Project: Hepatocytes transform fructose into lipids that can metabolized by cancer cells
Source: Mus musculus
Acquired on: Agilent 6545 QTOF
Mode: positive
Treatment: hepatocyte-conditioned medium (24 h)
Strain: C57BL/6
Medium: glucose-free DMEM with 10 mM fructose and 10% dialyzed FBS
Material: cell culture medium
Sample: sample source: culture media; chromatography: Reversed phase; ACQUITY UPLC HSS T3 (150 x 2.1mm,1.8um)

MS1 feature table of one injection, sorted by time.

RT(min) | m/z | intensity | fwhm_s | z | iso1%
23.25 | 440.4 | 3.5e2 | 10 | - | -
23.29 | 225.2 | 4.2e2 | 13 | - | -
23.29 | 901.7 | 3.4e2 | 4 | - | -
23.30 | 864.5 | 2.9e2 | 3 | - | -
23.30 | 792.6 | 2.7e2 | 7 | - | -
23.31 | 896.8 | 5.1e2 | 5 | 1 | 63
23.31 | 795.7 | 2.6e2 | 2 | - | -
23.32 | 217.0 | 3.5e2 | 9 | - | -
23.32 | 744.5 | 3.0e2 | 4 | - | -
23.33 | 722.5 | 3.5e2 | 3 | - | -
23.34 | 716.4 | 4.3e2 | 15 | - | -
23.35 | 794.7 | 5.0e2 | 6 | - | -
23.35 | 820.7 | 4.7e2 | 4 | 1 | 82
23.35 | 936.6 | 3.2e2 | 26 | - | -
23.37 | 890.8 | 2.9e2 | 4 | - | -
23.39 | 515.4 | 4.3e2 | 19 | - | -
23.39 | 851.7 | 3.8e2 | 4 | - | -
23.39 | 1203.3 | 3.6e2 | 3 | - | -
23.39 | 1204.3 | 4.4e2 | 3 | - | -
23.40 | 847.8 | 3.7e2 | 4 | - | -
23.40 | 1202.3 | 2.9e2 | 2 | - | -
23.41 | 1229.3 | 4.8e2 | 4 | 1 | 122
23.42 | 371.2 | 2.9e2 | 5 | - | -
23.43 | 284.3 | 3.5e2 | 19 | - | -
23.44 | 942.8 | 3.5e2 | 4 | - | -
23.44 | 877.7 | 5.7e2 | 5 | - | -
23.46 | 873.8 | 5.2e2 | 6 | - | -
23.46 | 992.9 | 3.0e2 | 3 | - | -
23.47 | 901.7 | 3.4e2 | 2 | - | -
23.48 | 896.8 | 5.0e2 | 4 | - | -
23.48 | 792.6 | 4.1e2 | 22 | - | -
23.48 | 808.7 | 3.2e2 | 5 | - | -
23.49 | 898.8 | 4.0e2 | 5 | - | -
23.50 | 672.4 | 3.7e2 | 19 | - | -
23.54 | 528.6 | 3.2e2 | 3 | - | -
23.54 | 700.4 | 2.9e2 | 2 | - | -
23.58 | 1303.4 | 4.1e2 | 4 | - | -
23.58 | 936.6 | 3.7e2 | 23 | - | -
23.59 | 482.4 | 3.0e2 | 11 | - | -
23.59 | 834.8 | 2.7e2 | 5 | - | -
23.60 | 1304.4 | 5.0e2 | 4 | 1 | 99
23.63 | 924.8 | 3.0e2 | 4 | - | -
23.63 | 864.5 | 2.6e2 | 4 | - | -
23.66 | 796.7 | 5.1e2 | 9 | - | -
23.67 | 478.4 | 4.1e2 | 23 | - | -
23.68 | 1157.0 | 5.5e2 | 4 | 1 | 95
23.69 | 716.6 | 3.5e2 | 2 | - | -
23.69 | 744.5 | 2.5e2 | 3 | - | -
23.70 | 908.6 | 3.2e2 | 13 | - | -
23.71 | 932.9 | 4.7e2 | 4 | - | -
23.72 | 788.5 | 3.1e2 | 5 | - | -
23.73 | 980.6 | 2.7e2 | 3 | - | -
23.75 | 901.8 | 4.9e2 | 5 | - | -
23.75 | 1377.4 | 3.5e2 | 4 | - | -
23.76 | 700.4 | 2.9e2 | 4 | - | -
23.77 | 905.8 | 2.9e2 | 3 | - | -
23.78 | 900.8 | 5.7e2 | 7 | - | -
23.78 | 1378.4 | 5.0e2 | 4 | 1 | 107
23.78 | 864.5 | 3.1e2 | 5 | - | -
23.81 | 663.5 | 2.7e2 | 3 | - | -
23.81 | 516.4 | 2.4e2 | 3 | - | -
23.82 | 836.7 | 5.2e2 | 2 | 1 | 61
23.82 | 810.8 | 3.3e2 | 3 | - | -
23.83 | 211.2 | 3.9e2 | 11 | - | -
23.83 | 906.8 | 3.0e2 | 2 | - | -
23.84 | 836.6 | 4.4e2 | 9 | 1 | 73
23.85 | 936.6 | 3.3e2 | 3 | - | -
23.87 | 862.8 | 3.4e2 | 5 | - | -
23.88 | 672.4 | 3.5e2 | 8 | - | -
23.88 | 239.2 | 3.0e2 | 8 | - | -
23.89 | 371.2 | 3.9e2 | 5 | - | -
23.91 | 744.5 | 3.2e2 | 5 | - | -
23.92 | 1451.4 | 2.7e2 | 3 | - | -
23.92 | 1452.4 | 4.1e2 | 3 | 1 | 109
23.98 | 824.8 | 5.8e2 | 5 | 1 | 59
23.99 | 934.9 | 5.6e2 | 5 | 1 | 75
23.99 | 894.8 | 3.8e2 | 4 | - | -
24.00 | 960.9 | 4.4e2 | 5 | 1 | 80
24.03 | 882.8 | 4.4e2 | 5 | - | -
24.04 | 972.9 | 4.7e2 | 5 | - | -
24.04 | 792.6 | 3.4e2 | 11 | - | -
24.06 | 1527.4 | 3.8e2 | 3 | 1 | 74
24.07 | 805.5 | 2.8e2 | 3 | - | -
24.08 | 788.5 | 3.1e2 | 6 | - | -
24.08 | 952.6 | 2.7e2 | 6 | - | -
24.09 | 720.6 | 3.9e2 | 3 | - | -
24.09 | 482.4 | 3.3e2 | 7 | - | -
24.09 | 370.4 | 3.1e2 | 4 | - | -
24.10 | 516.4 | 3.8e2 | 16 | - | -
24.13 | 980.6 | 2.7e2 | 3 | - | -
24.15 | 672.4 | 3.1e2 | 5 | - | -
24.17 | 936.6 | 3.4e2 | 33 | - | -
24.24 | 766.5 | 2.6e2 | 3 | - | -
24.26 | 805.5 | 2.6e2 | 3 | - | -
24.26 | 836.6 | 2.5e2 | 4 | - | -
24.28 | 974.9 | 3.9e2 | 4 | 1 | 80
24.28 | 922.9 | 3.6e2 | 3 | - | -
24.29 | 717.6 | 4.9e2 | 2 | - | -
24.29 | 716.6 | 3.7e2 | 4 | - | -
24.30 | 239.2 | 3.4e2 | 8 | - | -
24.30 | 744.5 | 3.1e2 | 10 | - | -
24.34 | 672.4 | 3.7e2 | 6 | - | -
24.35 | 908.5 | 3.1e2 | 16 | - | -
24.38 | 473.4 | 3.3e2 | 3 | - | -
24.40 | 516.4 | 3.5e2 | 7 | - | -
24.41 | 792.6 | 3.4e2 | 21 | - | -
24.47 | 1294.1 | 3.9e2 | 3 | 1 | 80
24.47 | 672.4 | 3.5e2 | 13 | - | -
24.51 | 766.5 | 2.8e2 | 8 | - | -
24.51 | 371.4 | 4.3e2 | 2 | - | -
24.54 | 908.5 | 3.3e2 | 5 | - | -
24.55 | 526.4 | 3.6e2 | 14 | - | -
24.55 | 788.5 | 3.0e2 | 5 | - | -
24.60 | 239.2 | 5.1e2 | 17 | - | -
24.63 | 980.6 | 2.9e2 | 12 | - | -
24.63 | 700.4 | 2.7e2 | 5 | - | -
24.64 | 864.5 | 3.2e2 | 11 | - | -
24.65 | 836.6 | 3.1e2 | 6 | - | -
24.66 | 370.4 | 3.6e2 | 2 | - | -
24.68 | 678.5 | 3.1e2 | 5 | - | -
24.70 | 482.4 | 3.8e2 | 21 | - | -
24.70 | 864.5 | 3.0e2 | 5 | - | -
24.71 | 488.4 | 2.5e2 | 4 | - | -
24.74 | 628.4 | 2.9e2 | 5 | - | -
24.75 | 239.2 | 5.6e2 | 9 | - | -
24.75 | 805.5 | 3.2e2 | 12 | - | -
24.76 | 700.4 | 3.0e2 | 6 | - | -
24.78 | 473.4 | 2.6e2 | 5 | - | -
24.80 | 674.6 | 4.3e2 | 3 | - | -
24.81 | 161.1 | 5.4e2 | 5 | - | -
24.82 | 488.4 | 2.8e2 | 2 | - | -
24.83 | 175.1 | 3.6e2 | 4 | - | -
24.84 | 257.2 | 3.5e2 | 10 | - | -
24.85 | 1272.2 | 4.3e2 | 2 | 1 | 76
24.85 | 936.6 | 4.0e2 | 28 | - | -
24.85 | 980.6 | 3.1e2 | 9 | - | -
24.87 | 526.4 | 3.2e2 | 4 | - | -
24.87 | 908.6 | 3.0e2 | 5 | - | -
24.88 | 792.6 | 3.5e2 | 12 | - | -
24.91 | 239.2 | 4.4e2 | 2 | - | -
24.92 | 836.6 | 3.9e2 | 3 | - | -
24.92 | 722.5 | 2.9e2 | 12 | - | -
24.94 | 672.4 | 3.1e2 | 4 | - | -
24.94 | 761.5 | 2.6e2 | 5 | - | -
24.96 | 239.2 | 4.9e2 | 3 | - | -
24.99 | 864.5 | 4.3e2 | 4 | - | -
25.00 | 744.5 | 3.5e2 | 9 | - | -
25.05 | 862.9 | 5.8e2 | 4 | 1 | 72
25.05 | 766.5 | 3.4e2 | 5 | - | -
25.06 | 482.4 | 4.3e2 | 23 | - | -
25.07 | 792.6 | 4.6e2 | 98 | - | -
25.07 | 805.5 | 2.4e2 | 4 | - | -
25.08 | 530.4 | 3.0e2 | 6 | - | -
25.09 | 836.6 | 3.3e2 | 15 | - | -
25.11 | 849.5 | 3.1e2 | 5 | - | -
25.16 | 672.4 | 3.6e2 | 36 | - | -
25.16 | 678.5 | 3.2e2 | 6 | - | -
25.16 | 761.5 | 2.4e2 | 5 | - | -
25.18 | 744.5 | 4.2e2 | 13 | - | -
25.19 | 805.5 | 2.9e2 | 8 | - | -
25.21 | 908.6 | 4.1e2 | 18 | - | -
25.22 | 488.4 | 3.8e2 | 17 | - | -
25.22 | 722.5 | 3.0e2 | 6 | - | -
25.23 | 656.4 | 3.6e2 | 16 | - | -
25.24 | 530.4 | 3.2e2 | 5 | - | -
25.31 | 880.6 | 2.5e2 | 3 | - | -
25.34 | 678.5 | 3.5e2 | 10 | - | -
25.37 | 239.2 | 5.4e2 | 11 | - | -
25.37 | 722.5 | 3.6e2 | 4 | - | -
25.37 | 952.6 | 2.8e2 | 4 | - | -
25.37 | 805.5 | 2.6e2 | 6 | - | -
25.38 | 788.5 | 3.1e2 | 7 | - | -
25.43 | 908.6 | 4.1e2 | 7 | - | -
25.43 | 700.4 | 3.1e2 | 6 | - | -
25.45 | 744.5 | 2.8e2 | 6 | - | -
25.45 | 980.6 | 2.6e2 | 7 | - | -
25.57 | 908.6 | 3.3e2 | 3 | - | -
25.57 | 864.5 | 3.3e2 | 7 | - | -
25.57 | 744.5 | 3.1e2 | 3 | - | -
25.58 | 239.2 | 5.5e2 | 13 | - | -
25.62 | 820.5 | 2.6e2 | 2 | - | -
25.63 | 766.5 | 3.2e2 | 4 | - | -
25.67 | 482.4 | 3.7e2 | 18 | - | -
25.67 | 836.6 | 3.2e2 | 28 | - | -
25.69 | 488.4 | 4.5e2 | 54 | - | -
25.69 | 700.4 | 2.8e2 | 3 | - | -
25.70 | 952.6 | 3.3e2 | 6 | - | -
25.71 | 526.4 | 3.3e2 | 6 | - | -
25.72 | 239.2 | 5.3e2 | 5 | - | -
25.73 | 744.5 | 3.1e2 | 4 | - | -
25.75 | 908.6 | 3.3e2 | 9 | - | -
25.76 | 257.2 | 2.7e2 | 2 | - | -
25.80 | 678.5 | 2.5e2 | 4 | - | -
25.84 | 744.5 | 3.4e2 | 13 | - | -
25.85 | 908.5 | 2.7e2 | 4 | - | -
25.87 | 849.5 | 3.0e2 | 5 | - | -
25.88 | 805.5 | 3.3e2 | 6 | - | -
25.91 | 678.5 | 2.8e2 | 6 | - | -
25.96 | 936.6 | 5.1e2 | 78 | - | -
25.98 | 526.4 | 3.6e2 | 3 | - | -
26.02 | 678.5 | 2.9e2 | 4 | - | -
26.05 | 526.4 | 3.3e2 | 7 | - | -
26.06 | 239.2 | 5.8e2 | 24 | - | -
26.06 | 805.5 | 3.5e2 | 5 | - | -
26.06 | 530.4 | 2.7e2 | 4 | - | -
26.07 | 440.4 | 5.4e2 | 180 | - | -
26.07 | 722.5 | 3.2e2 | 3 | - | -
26.07 | 744.5 | 3.0e2 | 3 | - | -
26.08 | 864.5 | 3.3e2 | 4 | - | -
26.13 | 788.5 | 2.6e2 | 5 | - | -
26.14 | 820.5 | 2.8e2 | 5 | - | -
26.16 | 678.5 | 3.2e2 | 9 | - | -
26.25 | 672.4 | 4.3e2 | 31 | - | -
26.25 | 526.4 | 3.4e2 | 8 | - | -
26.38 | 936.6 | 3.1e2 | 10 | - | -
26.44 | 980.6 | 2.6e2 | 7 | - | -
26.50 | 440.4 | 4.1e2 | 12 | - | -
26.50 | 678.5 | 3.0e2 | 8 | - | -
26.55 | 908.6 | 2.3e2 | 3 | - | -
26.63 | 488.4 | 4.7e2 | 26 | - | -
26.69 | 744.5 | 3.2e2 | 8 | - | -
26.69 | 864.5 | 3.2e2 | 13 | - | -
26.73 | 700.4 | 3.0e2 | 4 | - | -
26.74 | 526.4 | 3.2e2 | 7 | - | -
26.74 | 908.6 | 2.7e2 | 8 | - | -
26.74 | 761.5 | 2.4e2 | 4 | - | -
26.75 | 488.4 | 3.4e2 | 5 | - | -
26.77 | 936.6 | 3.6e2 | 17 | - | -
26.77 | 788.5 | 2.4e2 | 4 | - | -
26.78 | 792.6 | 5.0e2 | 7 | - | -
26.79 | 849.5 | 3.0e2 | 4 | - | -
26.80 | 482.4 | 2.9e2 | 8 | - | -
26.83 | 672.4 | 2.9e2 | 10 | - | -
26.84 | 526.4 | 2.6e2 | 5 | - | -
26.89 | 744.5 | 2.6e2 | 4 | - | -
